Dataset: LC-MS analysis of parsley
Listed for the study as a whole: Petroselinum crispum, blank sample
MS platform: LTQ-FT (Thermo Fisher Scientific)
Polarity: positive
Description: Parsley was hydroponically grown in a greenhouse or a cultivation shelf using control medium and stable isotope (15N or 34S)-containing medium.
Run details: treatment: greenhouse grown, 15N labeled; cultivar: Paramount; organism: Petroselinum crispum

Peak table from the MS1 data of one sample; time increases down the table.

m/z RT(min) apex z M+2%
924.540 11.41 3.2e4 - -
712.155 11.41 2.6e4 - -
291.851 11.41 2.4e4 - -
964.537 11.44 1.1e5 - -
668.674 11.44 8.8e4 - -
1048.499 11.44 8.8e4 - -
753.634 11.44 8.1e4 - -
798.612 11.44 7.2e4 - -
882.574 11.44 7.2e4 - -
1046.501 11.44 6.7e4 - -
838.596 11.44 5.5e4 - -
526.758 11.44 4.7e4 - -
168.930 11.44 3.3e4 - -
612.718 11.44 3.0e4 - -
1130.462 11.44 2.7e4 - -
736.693 11.44 2.6e4 - -
570.826 11.44 2.5e4 - -
1050.499 11.44 2.4e4 - -
703.667 11.44 2.4e4 - -
962.539 11.47 1.1e5 - -
546.728 11.47 6.8e4 - -
585.711 11.47 6.3e4 1 -
526.223 11.47 5.5e4 - -
836.597 11.47 4.1e4 - -
480.465 11.47 3.9e4 - -
552.535 11.47 3.5e4 - -
654.787 11.47 2.8e4 - -
442.030 11.47 2.8e4 - -
747.621 11.47 2.8e4 - -
702.669 11.47 2.2e4 - -
669.673 11.49 1.1e5 1 -
630.689 11.49 7.2e4 - -
462.766 11.49 5.1e4 - -
966.537 11.49 4.3e4 - -
665.657 11.49 3.8e4 - -
790.600 11.49 3.7e4 - -
791.599 11.49 3.4e4 1 -
749.619 11.49 3.4e4 1 -
168.929 11.49 3.3e4 - -
832.583 11.49 3.2e4 - -
621.679 11.49 3.1e4 - -
833.580 11.49 3.1e4 - -
875.561 11.49 3.0e4 1 -
579.698 11.49 2.9e4 - -
704.622 11.49 2.5e4 - -
916.541 11.49 2.5e4 1 -
843.667 11.49 2.2e4 1 -
616.664 11.51 1.0e5 - -
532.703 11.51 9.8e4 - -
618.662 11.51 9.4e4 - -
786.585 11.51 9.3e4 - -
700.626 11.51 9.2e4 - -
702.624 11.51 8.7e4 - -
448.741 11.51 8.1e4 - -
191.154 11.51 7.8e4 - -
870.547 11.51 7.2e4 - -
364.780 11.51 7.2e4 - -
534.701 11.51 7.0e4 - -
784.587 11.51 6.6e4 - -
714.650 11.51 6.6e4 - -
868.548 11.51 6.5e4 - -
280.818 11.51 5.7e4 - -
208.884 11.51 5.4e4 - -
450.739 11.51 4.9e4 - -
664.659 11.51 4.4e4 - -
706.639 11.51 4.3e4 1 -
748.620 11.51 4.3e4 - -
622.678 11.51 4.1e4 1 -
788.583 11.51 4.1e4 - -
580.697 11.51 3.3e4 1 -
952.510 11.51 3.3e4 - -
872.546 11.51 3.2e4 - -
705.640 11.51 3.2e4 - -
874.562 11.51 3.2e4 - -
366.777 11.51 3.0e4 - -
229.110 11.51 3.0e4 - -
663.660 11.51 2.8e4 - -
956.506 11.51 2.7e4 - -
1038.469 11.51 2.6e4 - -
789.602 11.51 2.1e4 - -
302.988 11.54 9.3e4 - -
650.015 11.54 4.9e4 - -
954.508 11.54 4.3e4 - -
613.902 11.54 3.7e4 - -
620.660 11.54 3.3e4 - -
480.449 11.54 3.3e4 - -
602.766 11.56 8.1e4 - -
518.804 11.56 5.9e4 - -
434.843 11.56 5.8e4 - -
191.153 11.56 5.2e4 - -
500.794 11.56 2.7e4 - -
668.717 11.56 2.3e4 - -
266.920 11.60 5.3e4 - -
581.570 11.60 5.2e4 - -
526.185 11.60 4.6e4 - -
613.881 11.60 3.5e4 - -
480.431 11.60 3.4e4 - -
690.624 11.63 3.4e4 - -
219.027 11.63 3.0e4 - -
382.957 11.66 9.7e4 - -
650.029 11.68 6.1e4 - -
477.171 11.68 5.3e4 - -
283.118 11.68 2.7e4 - -
187.026 11.71 1.1e5 - -
529.142 11.71 7.0e4 - -
567.098 11.71 3.0e4 - -
581.588 11.74 9.1e4 - -
526.199 11.74 8.3e4 - -
650.007 11.74 6.9e4 - -
613.897 11.74 6.8e4 - -
736.670 11.74 5.7e4 - -
690.630 11.74 5.4e4 - -
442.010 11.74 4.3e4 - -
371.089 11.74 4.3e4 - -
409.268 11.74 3.8e4 - -
502.283 11.74 2.7e4 - -
333.133 11.77 1.1e5 - -
613.908 11.77 8.7e4 - -
480.445 11.77 7.0e4 - -
480.457 11.77 5.6e4 - -
297.128 11.77 4.3e4 - -
565.142 11.77 4.2e4 - -
442.013 11.77 3.6e4 - -
185.070 11.77 3.3e4 - -
381.046 11.77 3.2e4 - -
885.045 11.77 3.2e4 - -
552.513 11.77 3.2e4 - -
297.140 11.77 3.1e4 - -
185.070 11.77 2.9e4 - -
334.858 11.77 2.8e4 - -
839.699 11.80 3.7e4 3 -
612.237 11.80 3.7e4 - -
815.291 11.80 3.7e4 - -
581.568 11.80 3.7e4 - -
315.726 11.80 3.0e4 - -
334.862 11.80 2.3e4 - -
581.605 11.84 6.9e4 - -
552.528 11.84 6.2e4 - -
526.216 11.84 6.1e4 - -
889.386 11.84 6.1e4 - -
741.322 11.84 5.4e4 - -
764.316 11.84 4.6e4 - -
442.024 11.84 3.7e4 - -
690.285 11.84 3.5e4 2 -
356.476 11.84 3.2e4 - -
667.291 11.84 3.1e4 - -
148.073 11.84 2.5e4 - -
650.019 11.87 1.1e5 - -
552.520 11.87 6.9e4 - -
1105.012 11.87 6.6e4 - -
850.019 11.87 5.7e4 - -
442.018 11.87 5.0e4 - -
297.129 11.87 4.8e4 - -
1227.777 11.87 4.4e4 - -
789.306 11.87 4.4e4 - -
381.050 11.87 3.8e4 - -
1004.556 11.87 3.8e4 - -
502.291 11.87 3.7e4 - -
920.855 11.87 3.6e4 - -
592.262 11.87 3.6e4 - -
356.473 11.87 2.7e4 - -
381.054 11.87 2.7e4 - -
409.272 11.87 2.7e4 - -
356.464 11.87 2.5e4 - -
736.716 11.87 2.4e4 - -
526.209 11.91 1.1e5 - -
480.452 11.91 7.6e4 - -
409.277 11.91 4.1e4 - -
356.468 11.91 3.8e4 - -
334.864 11.91 3.5e4 - -
334.871 11.91 3.0e4 - -
315.729 11.91 2.6e4 - -
526.233 11.94 5.3e4 - -
442.029 11.94 5.0e4 - -
581.620 11.94 4.7e4 - -
334.877 11.94 2.6e4 - -
334.869 11.94 2.4e4 - -
505.165 11.97 5.3e4 - -
736.704 12.00 8.0e4 - -
409.287 12.00 4.3e4 - -
381.059 12.00 3.4e4 - -
149.057 12.03 1.1e5 - -
493.202 12.03 8.3e4 - -
480.473 12.03 2.6e4 - -
297.063 12.03 2.6e4 - -
419.152 12.06 4.4e4 - -
526.224 12.09 1.1e5 - -
613.924 12.09 8.7e4 - -
480.466 12.09 8.5e4 - -
505.152 12.09 6.8e4 - -
552.534 12.09 6.2e4 - -
297.107 12.09 5.8e4 - -
389.141 12.09 5.3e4 - -
442.033 12.09 4.6e4 - -
409.290 12.09 3.9e4 - -
502.305 12.09 3.6e4 - -
381.063 12.09 3.5e4 - -
356.479 12.09 3.1e4 - -
219.026 12.12 3.2e4 - -
789.334 12.12 3.0e4 - -
359.131 12.12 3.0e4 - -
667.204 12.12 3.0e4 - -
581.628 12.15 6.6e4 - -
650.057 12.15 5.7e4 - -
329.120 12.15 5.2e4 - -
613.940 12.15 5.1e4 - -
480.478 12.15 4.6e4 - -
736.730 12.15 4.6e4 - -
221.042 12.15 3.9e4 - -
623.215 12.15 2.9e4 - -
381.071 12.15 2.3e4 - -
311.123 12.18 5.0e4 - -
409.295 12.18 2.2e4 - -
366.168 12.26 6.3e4 - -
273.131 12.26 2.1e4 - -
526.197 12.30 7.9e4 - -
521.183 12.30 4.6e4 1 -
184.089 12.30 3.7e4 - -
581.588 12.33 9.3e4 - -
526.202 12.33 8.4e4 - -
650.008 12.33 8.2e4 - -
523.199 12.33 8.0e4 1 -
480.444 12.33 6.0e4 - -
690.632 12.33 5.9e4 - -
736.672 12.33 5.7e4 - -
552.509 12.33 5.3e4 - -
1104.990 12.33 4.7e4 - -
200.112 12.33 4.6e4 - -
442.010 12.33 3.7e4 - -
789.290 12.33 3.6e4 - -
409.269 12.33 3.3e4 - -
1004.540 12.33 3.2e4 - -
381.044 12.33 2.9e4 - -
502.282 12.33 2.8e4 - -
613.875 12.33 2.3e4 - -
480.430 12.33 2.3e4 - -
200.113 12.36 5.8e4 - -
184.089 12.36 5.5e4 - -
413.105 12.36 4.6e4 - -
411.090 12.36 2.7e4 - -
418.076 12.39 3.8e4 - -
850.008 12.39 3.3e4 - -
249.037 12.39 2.8e4 - -
755.220 12.39 2.8e4 - -
725.210 12.43 7.5e4 1 -
526.216 12.43 7.2e4 - -
242.123 12.43 7.1e4 - -
581.606 12.43 6.9e4 - -
706.296 12.43 5.4e4 - -
1381.247 12.43 4.7e4 - -
442.023 12.43 3.6e4 - -
552.517 12.43 3.6e4 - -
704.281 12.43 3.2e4 - -
409.275 12.43 3.0e4 - -
1227.787 12.43 2.5e4 - -
866.334 12.46 5.2e4 1 -
690.648 12.46 5.1e4 - -
736.689 12.46 5.0e4 - -
480.458 12.46 4.9e4 - -
1105.013 12.46 4.5e4 - -
552.524 12.46 4.4e4 - -
789.307 12.46 2.8e4 - -
356.471 12.46 2.5e4 - -
669.244 12.49 7.0e4 1 -
581.597 12.49 6.8e4 - -
650.021 12.49 6.4e4 - -
613.907 12.49 4.6e4 - -
480.451 12.49 4.4e4 - -
442.017 12.49 3.3e4 - -
267.120 12.49 2.7e4 - -
204.087 12.49 2.7e4 - -
219.026 12.49 2.7e4 - -
381.049 12.49 2.4e4 - -
920.853 12.49 2.4e4 - -
1047.300 12.52 9.9e4 1 19
649.218 12.52 7.1e4 1 -
343.123 12.52 6.8e4 - -
221.041 12.52 4.7e4 - -
1026.370 12.52 3.4e4 1 -
864.317 12.52 3.4e4 - -
505.176 12.55 8.6e4 - -
885.246 12.55 5.0e4 1 -
487.165 12.55 4.2e4 - -
613.885 12.55 3.7e4 - -
690.619 12.55 3.4e4 - -
581.575 12.58 4.9e4 - -
649.989 12.58 4.6e4 - -
526.185 12.58 4.4e4 - -
480.431 12.58 3.5e4 - -
552.493 12.58 2.5e4 - -
723.194 12.58 2.5e4 - -
685.217 12.61 5.0e4 1 -
657.244 12.64 1.0e5 1 -
526.213 12.64 4.7e4 - -
463.178 12.64 3.1e4 - -
315.128 12.67 6.2e4 1 -
659.260 12.67 6.1e4 1 -
629.249 12.67 3.5e4 - -
332.155 12.67 3.4e4 - -
526.228 12.67 2.7e4 - -
857.251 12.67 2.6e4 1 -
697.216 12.67 2.2e4 - -
353.084 12.70 9.0e4 1 -
1191.427 12.70 3.4e4 1 -
581.587 12.80 3.7e4 - -
650.008 12.80 3.4e4 - -
613.896 12.80 2.9e4 - -
736.671 12.80 2.4e4 - -
351.069 12.84 7.1e4 - -
323.074 12.84 4.7e4 - -
330.139 12.84 3.9e4 - -
475.191 12.84 3.5e4 - -
667.254 12.84 2.7e4 1 -
693.184 12.87 3.4e4 - -
665.189 12.87 2.6e4 - -
302.144 12.87 2.4e4 - -
672.255 12.87 2.2e4 - -
447.184 12.89 3.2e4 - -
523.166 12.89 2.9e4 - -
736.693 12.89 2.5e4 - -
1105.024 12.89 2.1e4 - -
621.226 12.92 1.1e5 1 -
295.102 12.92 3.1e4 - -
613.932 12.92 2.5e4 - -
1066.313 12.95 2.8e4 1 -
783.215 12.95 2.7e4 - -
552.526 12.95 2.3e4 - -
705.185 12.98 1.0e5 - -
363.068 12.98 5.2e4 - -
526.220 12.98 4.5e4 - -
581.611 12.98 4.2e4 - -
480.462 12.98 3.3e4 - -
609.223 12.98 2.6e4 - -
552.529 12.98 2.6e4 - -
613.918 12.98 2.4e4 - -
286.092 13.01 4.3e4 1 -
847.293 13.01 4.1e4 1 -
325.106 13.01 3.7e4 - -
257.092 13.01 3.3e4 - -
204.087 13.01 2.7e4 - -
525.122 13.04 9.7e4 1 -
687.174 13.04 5.1e4 - -
526.199 13.04 4.6e4 - -
307.102 13.04 4.4e4 - -
1027.355 13.04 4.2e4 1 -
480.442 13.04 4.1e4 - -
1381.232 13.04 3.6e4 - -
523.186 13.04 3.2e4 1 -
361.134 13.04 3.2e4 - -
552.509 13.04 3.0e4 - -
613.893 13.04 2.9e4 - -
690.629 13.04 2.5e4 - -
442.010 13.04 2.4e4 - -
409.267 13.04 2.2e4 - -
811.271 13.07 7.2e4 1 -
526.206 13.07 5.4e4 - -
581.595 13.07 5.3e4 - -
650.016 13.07 5.0e4 - -
613.902 13.07 3.9e4 - -
690.639 13.07 3.4e4 - -
829.283 13.07 3.4e4 1 -
736.682 13.07 3.4e4 - -
1105.004 13.07 2.9e4 - -
384.150 13.07 2.6e4 - -
442.016 13.07 2.5e4 - -
388.181 13.10 7.6e4 - -
361.147 13.10 5.0e4 - -
325.107 13.10 4.9e4 1 -
480.452 13.10 3.6e4 - -
552.518 13.10 3.0e4 - -
507.192 13.10 2.8e4 - -
526.192 13.10 2.3e4 - -
427.157 13.10 2.3e4 - -
1189.406 13.10 2.2e4 1 -
504.192 13.13 8.3e4 1 -
666.245 13.13 4.7e4 - -
526.213 13.13 4.2e4 - -
650.024 13.13 4.2e4 - -
1369.472 13.13 2.3e4 - -
417.173 13.13 2.2e4 - -
867.238 13.16 2.8e4 1 -
684.255 13.20 9.2e4 1 -
581.616 13.20 3.8e4 - -
885.248 13.20 3.7e4 - -
650.036 13.20 3.4e4 - -
1026.372 13.20 3.0e4 1 14
706.189 13.20 3.0e4 - -
846.308 13.20 2.6e4 - -
1047.301 13.23 4.0e4 - -
526.226 13.23 3.8e4 - -
505.202 13.23 2.6e4 - -
491.187 13.26 7.9e4 - -
480.449 13.26 3.2e4 - -
1065.311 13.29 5.9e4 - -
1386.499 13.29 2.7e4 1 -
712.199 13.29 2.1e4 2 -
1044.382 13.32 9.5e4 1 12
783.216 13.32 2.7e4 1 -
581.580 13.32 2.6e4 - -
864.318 13.35 4.6e4 1 -
